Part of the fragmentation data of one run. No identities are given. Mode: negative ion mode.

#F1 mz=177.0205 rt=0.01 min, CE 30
101.004; 100 / 146.026; 26 / 175.004; 20 / 100.008; 13 / 133.029; 12 /
177.019; 7 / 131.015; 5 / 141.867; 4 / 134.026; 3 / 174.009; 2

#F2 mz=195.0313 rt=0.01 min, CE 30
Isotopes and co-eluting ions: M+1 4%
160.840; 100 / 89.003; 12 / 130.991; 6 / 116.999; 5 / 195.030; 4 /
61.009; 4 / 190.999; 3 / 193.015; 3 / 162.838; 3 / 75.007; 2

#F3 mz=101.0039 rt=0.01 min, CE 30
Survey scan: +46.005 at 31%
101.004; 100 / 71.945; 9 / 96.439; 7 / 55.425; 6 / 82.000; 6

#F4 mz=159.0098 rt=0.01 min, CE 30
159.010; 100 / 101.004; 17 / 130.982; 8 / 100.007; 5 / 97.064; 2 /
116.002; 2 / 156.857; 1 / 56.061; 1 / 54.006; 1

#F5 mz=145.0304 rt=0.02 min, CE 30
145.030; 100 / 87.024; 20 / 101.004; 11 / 72.923; 5

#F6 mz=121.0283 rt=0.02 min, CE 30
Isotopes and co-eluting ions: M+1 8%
121.028; 100 / 110.384; 3 / 56.171; 3 / 96.417; 3 / 60.205; 3 /
66.350; 3

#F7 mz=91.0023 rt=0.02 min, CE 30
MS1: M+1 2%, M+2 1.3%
71.848; 100 / 53.040; 73 / 51.714; 72 / 71.486; 66 / 73.826; 58 /
88.446; 57 / 86.505; 56

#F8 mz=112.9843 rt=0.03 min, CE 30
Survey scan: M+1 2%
68.994; 100 / 112.985; 5 / 72.053; 2

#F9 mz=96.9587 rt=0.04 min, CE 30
96.958; 100 / 78.957; 34 / 79.956; 3 / 60.060; 1

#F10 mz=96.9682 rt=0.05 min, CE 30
78.957; 100 / 79.956; 11

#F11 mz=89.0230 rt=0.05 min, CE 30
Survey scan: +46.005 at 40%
89.023; 100 / 70.920; 25 / 59.012; 17 / 60.992; 11

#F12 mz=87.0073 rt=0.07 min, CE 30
87.007; 100 / 80.970; 20 / 72.071; 19 / 71.015; 19 / 83.994; 19 /
76.001; 18 / 82.006; 18 / 58.078; 18 / 74.939; 18 / 60.969; 18

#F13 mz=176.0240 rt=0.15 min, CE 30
101.004; 100 / 146.026; 78 / 146.961; 32 / 100.008; 31 / 133.031; 9 /
131.015; 9 / 145.029; 8 / 72.992; 8 / 75.007; 6 / 118.965; 5

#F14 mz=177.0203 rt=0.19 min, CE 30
101.004; 100 / 146.026; 33 / 133.030; 20 / 175.004; 19 / 100.008; 11 /
177.020; 9 / 131.014; 6 / 141.867; 6 / 113.001; 4 / 134.026; 3

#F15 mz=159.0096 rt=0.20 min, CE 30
159.010; 100 / 101.004; 15 / 130.983; 5 / 100.008; 5 / 114.987; 2 /
97.064; 1 / 76.031; 1

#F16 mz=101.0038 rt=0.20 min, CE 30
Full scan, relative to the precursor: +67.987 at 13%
101.004; 100 / 57.033; 8 / 82.975; 6 / 71.090; 6

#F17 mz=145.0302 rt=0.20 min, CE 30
145.030; 100 / 87.024; 27 / 101.004; 25 / 62.060; 7

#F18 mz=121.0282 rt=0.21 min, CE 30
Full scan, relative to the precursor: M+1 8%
121.028; 100 / 72.499; 5 / 104.117; 3 / 66.911; 3 / 77.493; 3 /
61.594; 3

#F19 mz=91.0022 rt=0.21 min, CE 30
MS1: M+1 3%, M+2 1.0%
71.849; 100 / 72.992; 75 / 51.900; 69 / 60.187; 67 / 55.924; 67

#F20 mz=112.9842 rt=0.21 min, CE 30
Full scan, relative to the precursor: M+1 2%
68.994; 100 / 112.985; 5 / 71.327; 2

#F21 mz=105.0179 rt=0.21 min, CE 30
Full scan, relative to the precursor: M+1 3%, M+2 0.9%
105.018; 100 / 72.992; 62 / 59.013; 16 / 75.007; 16

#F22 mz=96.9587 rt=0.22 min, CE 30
96.958; 100 / 78.957; 32 / 79.956; 4 / 92.868; 1

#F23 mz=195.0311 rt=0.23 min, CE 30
160.840; 100 / 89.003; 4 / 130.991; 4 / 158.845; 2 / 193.015; 2

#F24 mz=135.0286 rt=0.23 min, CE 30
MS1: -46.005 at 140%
75.007; 100 / 135.030; 98 / 87.008; 74 / 68.986; 57

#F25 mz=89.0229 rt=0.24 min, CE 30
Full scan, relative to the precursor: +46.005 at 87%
89.023; 100 / 60.992; 20 / 72.992; 10 / 59.012; 9

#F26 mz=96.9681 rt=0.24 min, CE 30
78.957; 100 / 79.956; 12 / 83.960; 2 / 73.032; 2

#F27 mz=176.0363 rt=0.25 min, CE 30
101.004; 100 / 146.026; 69 / 100.008; 30 / 133.031; 14 / 176.036; 12 /
146.961; 9 / 131.014; 8 / 72.992; 7 / 145.028; 6 / 132.034; 5

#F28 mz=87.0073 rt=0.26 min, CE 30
87.007; 100 / 72.923; 17 / 72.087; 16 / 50.935; 14 / 54.035; 14 /
54.922; 14 / 51.896; 14 / 51.077; 14 / 80.979; 14 / 73.060; 13

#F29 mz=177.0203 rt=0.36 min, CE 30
101.004; 100 / 146.026; 37 / 133.031; 21 / 175.004; 21 / 100.008; 17 /
177.020; 9 / 131.014; 7 / 141.867; 7 / 113.001; 5 / 78.957; 4

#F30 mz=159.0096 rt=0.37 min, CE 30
159.010; 100 / 101.004; 18 / 130.982; 5 / 100.008; 5 / 115.019; 2 /
97.064; 1 / 102.988; 1 / 141.867; 1

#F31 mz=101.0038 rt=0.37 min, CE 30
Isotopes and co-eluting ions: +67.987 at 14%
101.004; 100 / 57.033; 12 / 96.024; 9 / 93.969; 9 / 66.975; 8

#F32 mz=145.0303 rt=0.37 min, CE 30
145.030; 100 / 101.004; 27 / 87.024; 23 / 91.089; 9 / 121.978; 8

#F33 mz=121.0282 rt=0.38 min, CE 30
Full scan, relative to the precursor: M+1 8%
121.028; 100 / 72.498; 5 / 111.294; 4 / 71.738; 4 / 90.633; 3

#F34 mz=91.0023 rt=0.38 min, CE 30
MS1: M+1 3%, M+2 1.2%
72.992; 100 / 62.878; 68 / 67.070; 68 / 74.762; 67 / 77.506; 65 /
68.797; 63

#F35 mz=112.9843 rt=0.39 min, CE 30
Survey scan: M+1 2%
68.994; 100 / 112.984; 5

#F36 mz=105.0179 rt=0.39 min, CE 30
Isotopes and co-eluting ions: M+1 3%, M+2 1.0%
105.018; 100 / 72.992; 45 / 59.013; 14 / 75.007; 11

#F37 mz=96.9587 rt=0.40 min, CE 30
96.958; 100 / 78.957; 34 / 79.956; 3 / 71.039; 1

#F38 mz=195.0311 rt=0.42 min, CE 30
160.840; 100 / 130.991; 5 / 89.003; 3 / 158.845; 2 / 75.007; 2 /
61.009; 2

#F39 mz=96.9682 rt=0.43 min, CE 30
78.957; 100 / 79.956; 13 / 72.575; 3

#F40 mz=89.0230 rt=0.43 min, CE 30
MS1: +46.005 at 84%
89.023; 100 / 60.992; 33 / 59.012; 17 / 72.992; 16 / 63.023; 11 /
61.921; 9

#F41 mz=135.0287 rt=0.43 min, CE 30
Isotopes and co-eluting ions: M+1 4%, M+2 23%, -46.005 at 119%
75.007; 100 / 135.028; 84 / 132.050; 39

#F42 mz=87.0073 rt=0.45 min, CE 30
87.008; 100 / 81.956; 24 / 65.957; 23 / 50.946; 20

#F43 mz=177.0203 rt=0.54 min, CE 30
101.004; 100 / 146.026; 32 / 175.004; 17 / 133.031; 17 / 100.008; 11 /
177.020; 9 / 131.015; 8 / 141.867; 8 / 92.995; 4 / 132.034; 3

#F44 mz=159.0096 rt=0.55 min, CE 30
159.010; 100 / 101.004; 16 / 100.008; 6 / 130.982; 5 / 97.064; 2 /
114.987; 2 / 102.988; 1 / 116.002; 1

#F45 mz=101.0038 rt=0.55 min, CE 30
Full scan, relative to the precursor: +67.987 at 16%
101.004; 100 / 71.244; 16 / 57.033; 8 / 77.345; 7 / 69.317; 6

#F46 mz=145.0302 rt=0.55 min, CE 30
145.030; 100 / 101.004; 23 / 87.024; 9 / 66.010; 5

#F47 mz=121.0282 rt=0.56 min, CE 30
121.028; 100 / 89.569; 3 / 89.829; 3 / 113.630; 3 / 61.742; 3

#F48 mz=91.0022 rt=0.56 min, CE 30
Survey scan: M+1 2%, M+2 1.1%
80.541; 100 / 53.480; 93 / 51.696; 92 / 56.547; 91 / 79.887; 86 /
62.394; 86

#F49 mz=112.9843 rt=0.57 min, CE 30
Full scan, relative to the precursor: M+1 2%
68.994; 100 / 112.984; 5

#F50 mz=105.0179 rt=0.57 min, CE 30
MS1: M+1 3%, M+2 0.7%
105.018; 100 / 72.992; 49 / 59.013; 15 / 75.008; 11

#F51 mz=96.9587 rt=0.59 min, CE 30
96.958; 100 / 78.957; 34 / 79.956; 4 / 71.653; 1

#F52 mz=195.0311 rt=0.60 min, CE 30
160.840; 100 / 130.991; 6 / 89.004; 5

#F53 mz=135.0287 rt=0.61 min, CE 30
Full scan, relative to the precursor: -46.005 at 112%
75.007; 100 / 135.028; 99 / 107.035; 61

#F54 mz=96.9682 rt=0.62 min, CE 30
78.957; 100 / 79.956; 9

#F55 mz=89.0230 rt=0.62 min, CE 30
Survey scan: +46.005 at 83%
89.023; 100 / 60.992; 19 / 72.992; 13 / 50.117; 8

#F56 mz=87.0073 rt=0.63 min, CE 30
87.007; 100 / 71.653; 22 / 66.462; 18 / 69.829; 16 / 66.842; 15

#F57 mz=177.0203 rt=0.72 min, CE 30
101.004; 100 / 146.026; 33 / 133.029; 17 / 175.004; 16 / 100.008; 13 /
177.020; 8 / 141.867; 8 / 131.015; 6 / 113.001; 4 / 134.025; 3

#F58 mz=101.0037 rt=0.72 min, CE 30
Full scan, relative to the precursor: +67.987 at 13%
101.004; 100 / 71.942; 8 / 69.951; 7 / 60.074; 6

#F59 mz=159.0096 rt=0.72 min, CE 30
159.010; 100 / 101.004; 17 / 100.007; 6 / 130.982; 5 / 102.988; 2 /
97.064; 2 / 114.987; 2 / 72.923; 1 / 86.993; 1

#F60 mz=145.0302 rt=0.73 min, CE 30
145.030; 100 / 101.004; 28 / 87.024; 27 / 71.668; 15 / 92.477; 8 /
54.637; 6 / 55.128; 6 / 52.407; 6

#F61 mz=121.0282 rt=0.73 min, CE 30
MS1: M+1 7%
121.028; 100 / 88.064; 3 / 82.125; 3 / 51.848; 3

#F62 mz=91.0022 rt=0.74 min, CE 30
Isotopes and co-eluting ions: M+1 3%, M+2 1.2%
71.847; 100 / 75.017; 41 / 77.504; 38

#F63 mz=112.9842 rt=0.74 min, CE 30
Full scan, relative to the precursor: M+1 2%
68.994; 100 / 112.984; 6

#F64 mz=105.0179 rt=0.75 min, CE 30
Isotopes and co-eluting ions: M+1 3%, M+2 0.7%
105.018; 100 / 72.992; 54 / 59.013; 11 / 75.007; 10

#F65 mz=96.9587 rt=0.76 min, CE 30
96.958; 100 / 78.957; 35 / 79.956; 4 / 93.976; 1

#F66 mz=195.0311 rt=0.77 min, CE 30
160.840; 100 / 130.991; 4 / 89.003; 3 / 158.847; 2

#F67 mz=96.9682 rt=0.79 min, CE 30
78.957; 100 / 79.956; 13 / 71.651; 5

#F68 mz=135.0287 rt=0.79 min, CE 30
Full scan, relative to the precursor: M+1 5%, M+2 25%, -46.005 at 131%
75.007; 100 / 135.030; 99 / 72.923; 73

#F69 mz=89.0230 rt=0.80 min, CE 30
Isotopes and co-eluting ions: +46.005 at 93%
89.023; 100 / 60.992; 20 / 59.012; 16 / 72.992; 14

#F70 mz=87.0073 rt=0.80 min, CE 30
87.008; 100 / 50.125; 26 / 51.755; 23

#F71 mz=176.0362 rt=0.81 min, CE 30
101.004; 100 / 146.026; 72 / 100.008; 27 / 133.031; 15 / 146.961; 13 /
176.035; 11 / 131.015; 8 / 72.992; 6 / 174.009; 6 / 145.029; 5

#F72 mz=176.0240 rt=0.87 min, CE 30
101.004; 100 / 146.026; 67 / 146.960; 43 / 100.007; 27 / 133.030; 13 /
131.015; 10 / 145.029; 9 / 72.992; 7 / 118.965; 6 / 132.034; 5

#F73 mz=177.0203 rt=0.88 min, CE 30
101.004; 100 / 146.026; 29 / 175.004; 19 / 133.029; 15 / 100.008; 9 /
177.020; 8 / 141.867; 7 / 131.014; 6 / 134.026; 3 / 113.001; 3

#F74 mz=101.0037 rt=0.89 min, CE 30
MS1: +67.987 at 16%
101.004; 100 / 72.161; 10 / 80.342; 7 / 52.484; 6 / 55.623; 6 /
75.502; 6 / 67.341; 6 / 61.303; 6

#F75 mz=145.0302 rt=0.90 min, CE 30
145.030; 100 / 101.004; 20 / 87.024; 17 / 71.940; 10 / 50.054; 4

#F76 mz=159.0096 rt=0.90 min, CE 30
159.010; 100 / 101.004; 18 / 130.983; 6 / 100.008; 5 / 114.987; 2 /
97.064; 2 / 72.924; 1 / 81.028; 1

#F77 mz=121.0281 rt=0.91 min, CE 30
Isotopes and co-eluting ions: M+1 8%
121.028; 100 / 108.021; 4 / 62.960; 3 / 54.936; 3

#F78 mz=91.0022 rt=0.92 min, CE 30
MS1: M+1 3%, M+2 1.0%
71.847; 100 / 74.190; 73

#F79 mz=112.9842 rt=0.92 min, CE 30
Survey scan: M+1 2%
68.994; 100 / 112.984; 5

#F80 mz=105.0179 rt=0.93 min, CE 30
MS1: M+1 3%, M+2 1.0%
105.018; 100 / 72.992; 59 / 59.013; 17 / 75.007; 12

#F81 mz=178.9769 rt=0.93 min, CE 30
134.986; 100 / 178.977; 30 / 90.997; 20 / 58.993; 15 / 150.952; 4 /
101.004; 3 / 176.984; 3 / 89.004; 3 / 92.900; 2 / 82.057; 2

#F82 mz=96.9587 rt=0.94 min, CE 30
96.958; 100 / 78.957; 33 / 79.956; 4 / 71.352; 2

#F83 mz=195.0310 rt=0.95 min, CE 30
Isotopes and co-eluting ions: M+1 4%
160.840; 100 / 89.003; 90 / 130.991; 68 / 148.984; 67 / 61.009; 42 /
116.998; 39 / 190.999; 39 / 193.015; 36 / 75.007; 28 / 176.979; 27

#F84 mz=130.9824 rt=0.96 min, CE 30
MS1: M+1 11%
102.988; 100 / 71.653; 93 / 96.643; 65 / 97.716; 61 / 94.575; 55 /
94.322; 48

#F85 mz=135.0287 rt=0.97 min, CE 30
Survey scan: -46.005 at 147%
135.030; 100 / 75.007; 73 / 77.979; 35

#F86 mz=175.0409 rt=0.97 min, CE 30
146.961; 100 / 118.965; 9 / 146.026; 5 / 101.003; 4 / 100.008; 2 /
61.987; 2

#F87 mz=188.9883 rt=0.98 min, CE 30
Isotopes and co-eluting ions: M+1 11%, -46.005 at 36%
142.983; 100 / 114.987; 23 / 143.984; 10 / 115.988; 2

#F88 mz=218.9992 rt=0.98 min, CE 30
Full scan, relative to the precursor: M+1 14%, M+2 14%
172.993; 100 / 142.983; 44 / 173.994; 12 / 170.977; 9 / 114.988; 7 /
112.985; 4 / 143.984; 4 / 191.004; 3

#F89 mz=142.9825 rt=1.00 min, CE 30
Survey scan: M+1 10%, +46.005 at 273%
114.987; 100 / 142.983; 15 / 115.989; 15 / 71.241; 14 / 57.438; 6 /
97.454; 6 / 62.734; 6 / 101.561; 6 / 66.518; 5

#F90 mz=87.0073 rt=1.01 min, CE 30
87.008; 100 / 72.991; 34 / 56.893; 33 / 52.974; 32

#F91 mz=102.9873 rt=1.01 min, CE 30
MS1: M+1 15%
74.992; 100 / 51.174; 37 / 98.427; 33 / 65.191; 31 / 67.304; 29

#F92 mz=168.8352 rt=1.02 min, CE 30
168.835; 100 / 71.006; 6 / 143.103; 3

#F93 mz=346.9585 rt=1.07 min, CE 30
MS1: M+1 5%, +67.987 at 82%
142.996; 100 / 75.007; 52 / 112.985; 19 / 143.999; 2 / 210.970; 2

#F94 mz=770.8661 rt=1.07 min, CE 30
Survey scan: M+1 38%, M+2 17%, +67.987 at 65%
226.966; 100 / 158.978; 52 / 294.953; 22 / 112.985; 16 / 227.968; 8 /
142.995; 5 / 159.978; 5 / 248.959; 5 / 180.972; 4 / 362.939; 3

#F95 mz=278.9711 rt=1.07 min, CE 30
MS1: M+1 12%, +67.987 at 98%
75.008; 100 / 142.994; 61 / 112.985; 9

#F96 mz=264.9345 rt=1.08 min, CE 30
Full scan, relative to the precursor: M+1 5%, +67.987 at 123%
112.985; 100 / 166.973; 12 / 78.957; 2

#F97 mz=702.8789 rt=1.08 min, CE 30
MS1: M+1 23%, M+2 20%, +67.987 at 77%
226.966; 100 / 158.978; 63 / 112.985; 21 / 294.953; 18 / 227.968; 8 /
142.996; 7 / 180.973; 4 / 159.979; 4 / 452.802; 4 / 248.959; 3

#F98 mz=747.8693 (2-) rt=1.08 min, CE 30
112.985; 100 / 248.959; 74 / 158.978; 71 / 226.966; 68 / 316.950; 51 /
180.972; 30 / 294.953; 29 / 384.935; 22 / 362.939; 20 / 322.904; 15

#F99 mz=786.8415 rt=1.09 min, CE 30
446.840; 100 / 112.984; 75 / 514.832; 56 / 226.966; 25 / 378.855; 19 /
158.978; 18 / 242.945; 17 / 174.956; 15 / 520.800; 8 / 452.813; 8

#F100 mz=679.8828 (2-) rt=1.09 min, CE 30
112.985; 100 / 412.882; 39 / 344.896; 33 / 480.876; 30 / 548.862; 27 /
390.893; 15 / 882.677; 14 / 248.962; 13 / 322.902; 13 / 226.966; 10

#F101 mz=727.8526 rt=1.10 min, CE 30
112.985; 100 / 102.955; 63 / 478.804; 46 / 408.823; 44 / 96.968; 36 /
476.803; 36 / 410.819; 31 / 78.957; 30 / 92.927; 30 / 544.775; 23

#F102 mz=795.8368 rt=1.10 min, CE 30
112.985; 100 / 102.955; 86 / 92.927; 54 / 96.968; 50 / 94.924; 38 /
476.812; 38 / 78.957; 28 / 624.717; 26 / 566.754; 23 / 478.814; 23

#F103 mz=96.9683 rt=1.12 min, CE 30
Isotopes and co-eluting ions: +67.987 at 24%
78.957; 100 / 96.968; 21

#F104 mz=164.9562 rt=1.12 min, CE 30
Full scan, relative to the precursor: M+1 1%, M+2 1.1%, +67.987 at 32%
96.968; 100 / 78.957; 14

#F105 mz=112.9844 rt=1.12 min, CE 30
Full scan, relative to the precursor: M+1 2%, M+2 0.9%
68.994; 100 / 71.111; 47 / 54.699; 24 / 110.422; 22 / 89.220; 19 /
59.566; 19 / 55.467; 19 / 60.197; 18

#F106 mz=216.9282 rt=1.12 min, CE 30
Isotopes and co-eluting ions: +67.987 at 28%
96.968; 100 / 78.957; 29 / 198.918; 10

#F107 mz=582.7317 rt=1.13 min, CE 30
92.927; 100 / 94.924; 68 / 430.724; 26 / 372.768; 20 / 350.784; 14 /
292.827; 12 / 270.798; 11 / 376.805; 8 / 212.840; 7 / 268.801; 7

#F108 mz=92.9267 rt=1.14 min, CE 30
92.927; 100 / 69.922; 3 / 56.930; 1

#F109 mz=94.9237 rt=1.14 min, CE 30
94.924; 100 / 72.032; 2 / 62.550; 1 / 53.802; 1

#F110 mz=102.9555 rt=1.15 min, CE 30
74.961; 100 / 78.968; 53 / 82.015; 53 / 76.003; 46

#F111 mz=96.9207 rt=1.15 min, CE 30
78.957; 100 / 96.920; 21

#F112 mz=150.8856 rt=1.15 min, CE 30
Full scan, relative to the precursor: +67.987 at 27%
92.927; 100

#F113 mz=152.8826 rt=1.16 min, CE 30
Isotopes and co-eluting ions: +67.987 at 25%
94.924; 100 / 92.927; 49

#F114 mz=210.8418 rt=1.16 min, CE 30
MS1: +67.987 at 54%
94.924; 100 / 92.927; 97 / 152.883; 3

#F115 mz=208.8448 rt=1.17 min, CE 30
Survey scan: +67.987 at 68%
92.927; 100 / 150.886; 2

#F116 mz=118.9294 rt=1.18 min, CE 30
61.987; 100 / 72.007; 58 / 74.023; 36

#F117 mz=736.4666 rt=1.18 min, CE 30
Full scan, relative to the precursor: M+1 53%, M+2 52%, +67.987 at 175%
92.927; 100 / 94.924; 67 / 268.801; 35 / 270.798; 21 / 152.883; 16 /
266.806; 14 / 208.844; 13 / 210.842; 12 / 96.920; 12 / 150.885; 10

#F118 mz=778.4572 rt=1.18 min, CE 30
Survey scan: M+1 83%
92.927; 100 / 94.924; 63 / 268.801; 9 / 96.920; 8 / 150.886; 8 /
208.844; 8 / 266.802; 7 / 152.883; 7 / 432.724; 7 / 270.798; 6

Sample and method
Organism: Homo sapiens
Acquired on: Agilent 6545 QTOF
Preparation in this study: Cells washed with PBS, extracted with ice-cold 80% methanol by freeze-thaw cycles, lyophilized; reversed-phase C18 LC with Agilent 6545 QTOF, m/z 100-1200, DDA MS/MS.
Extract: 80% methanol
Genotype: control (empty vector)
Strain: MDA-MB-231
Material: breast cancer cells
Sample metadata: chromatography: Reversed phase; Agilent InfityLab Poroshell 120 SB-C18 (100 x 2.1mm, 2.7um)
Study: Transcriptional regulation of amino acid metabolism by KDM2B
